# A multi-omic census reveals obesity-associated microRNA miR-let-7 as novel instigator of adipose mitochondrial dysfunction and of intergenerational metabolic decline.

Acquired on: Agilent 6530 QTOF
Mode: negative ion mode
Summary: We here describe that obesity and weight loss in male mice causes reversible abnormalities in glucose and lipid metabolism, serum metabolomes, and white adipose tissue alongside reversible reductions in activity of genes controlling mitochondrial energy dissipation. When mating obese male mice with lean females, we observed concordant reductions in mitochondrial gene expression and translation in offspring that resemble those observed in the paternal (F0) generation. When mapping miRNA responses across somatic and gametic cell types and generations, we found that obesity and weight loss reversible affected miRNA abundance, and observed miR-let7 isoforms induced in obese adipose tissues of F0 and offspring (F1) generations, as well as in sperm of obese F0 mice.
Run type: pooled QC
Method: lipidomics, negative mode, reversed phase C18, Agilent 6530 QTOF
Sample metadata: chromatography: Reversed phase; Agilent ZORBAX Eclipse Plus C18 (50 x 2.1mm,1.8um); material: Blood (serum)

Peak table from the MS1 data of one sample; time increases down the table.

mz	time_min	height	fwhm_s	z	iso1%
800.364	1.27	1.7e3	9	1	52
300.008	1.27	1.7e3	40	-	-
401.132	1.27	1.6e3	7	-	-
876.343	1.27	1.5e3	10	-	-
247.169	1.27	1.4e3	7	-	-
317.171	1.27	1.3e3	3	-	-
616.284	1.27	1.2e3	4	-	-
225.005	1.28	2.1e3	5	-	-
374.995	1.28	2.0e3	30	-	-
558.335	1.28	1.9e3	8	-	-
397.235	1.28	1.4e3	9	-	-
471.243	1.28	1.2e3	5	-	-
387.203	1.30	2.1e3	5	-	-
365.264	1.30	1.7e3	6	-	-
377.231	1.30	1.5e3	5	-	-
512.321	1.30	1.5e3	5	-	-
197.049	1.31	2.1e3	57	-	-
560.305	1.31	1.2e3	9	-	-
526.297	1.31	2.1e3	8	-	-
717.420	1.31	1.9e3	10	-	-
165.040	1.32	3.0e3	5	-	-
337.234	1.32	1.6e3	2	-	-
565.182	1.32	1.3e3	6	-	-
598.369	1.33	2.4e3	8	1	42
213.183	1.33	1.2e3	11	-	-
267.090	1.33	1.1e3	9	-	-
634.333	1.34	2.0e3	6	1	38
225.007	1.34	2.0e3	5	-	-
363.177	1.34	1.9e3	6	-	-
664.395	1.34	1.8e3	3	-	-
640.382	1.34	1.6e3	10	1	52
381.257	1.34	1.5e3	6	-	-
211.169	1.35	2.8e3	7	-	-
225.061	1.35	2.7e3	7	-	-
826.372	1.35	2.5e3	8	1	39
566.343	1.35	1.6e3	8	-	-
902.356	1.35	1.5e3	10	1	48
514.320	1.35	1.5e3	9	-	-
610.364	1.35	1.4e3	5	1	55
820.355	1.36	2.1e3	10	1	48
1183.713	1.36	1.9e3	5	1	67
203.026	1.36	1.3e3	7	-	-
1265.715	1.36	1.2e3	6	1	71
708.438	1.36	1.1e3	22	-	-
417.236	1.36	1.1e3	11	-	-
367.230	1.36	3.1e3	7	-	-
269.090	1.36	2.0e3	16	-	-
219.003	1.36	1.6e3	12	-	-
209.003	1.36	1.4e3	24	-	-
233.024	1.36	1.4e3	8	-	-
760.338	1.36	1.4e3	8	-	-
171.098	1.37	1.6e3	21	-	-
241.216	1.37	1.5e3	33	-	-
422.134	1.37	1.2e3	3	-	-
366.233	1.37	1.2e3	7	-	-
217.121	1.38	2.1e3	5	-	-
908.373	1.38	1.1e3	7	-	-
673.396	1.39	2.1e3	10	-	-
337.229	1.39	1.3e3	9	-	-
483.180	1.39	1.2e3	3	-	-
638.334	1.39	1.2e3	4	-	-
389.289	1.41	2.6e3	64	-	-
415.307	1.41	1.8e3	18	-	-
335.034	1.41	1.4e3	19	-	-
674.398	1.41	1.3e3	12	-	-
560.299	1.42	2.1e3	6	1	38
276.992	1.44	2.6e3	9	-	-
373.013	1.45	1.6e3	31	-	-
425.270	1.46	2.5e3	13	1	42
359.001	1.47	1.5e3	10	-	-
269.088	1.47	1.3e3	5	-	-
629.366	1.48	2.8e3	26	-	-
283.038	1.48	1.2e3	3	-	-
482.151	1.48	1.1e3	8	-	-
203.028	1.48	1.1e3	14	-	-
172.029	1.48	1.1e3	4	-	-
536.263	1.49	2.3e3	5	-	-
221.013	1.50	1.7e3	3	-	-
454.265	1.51	2.1e3	4	-	-
217.121	1.53	2.3e3	7	-	-
225.306	1.53	1.3e3	5	-	-
557.335	1.53	1.2e3	17	-	-
146.976	1.53	1.1e3	5	-	-
551.030	1.54	1.4e3	18	-	-
511.361	1.55	2.4e3	7	-	-
374.993	1.55	2.7e3	22	-	-
511.363	1.55	2.5e3	6	1	52
387.272	1.55	2.3e3	8	1	33
311.172	1.55	1.2e3	3	-	-
585.345	1.56	2.6e3	15	1	58
436.282	1.59	1.8e3	7	-	-
376.100	1.59	1.8e3	22	-	-
134.865	1.59	1.7e3	19	-	-
423.143	1.60	1.4e3	15	-	-
223.141	1.60	1.2e3	4	-	-
311.168	1.60	1.2e3	4	-	-
331.188	1.61	2.4e3	6	-	-
301.005	1.61	1.4e3	8	-	-
397.230	1.61	1.3e3	15	-	-
209.003	1.61	1.1e3	6	-	-
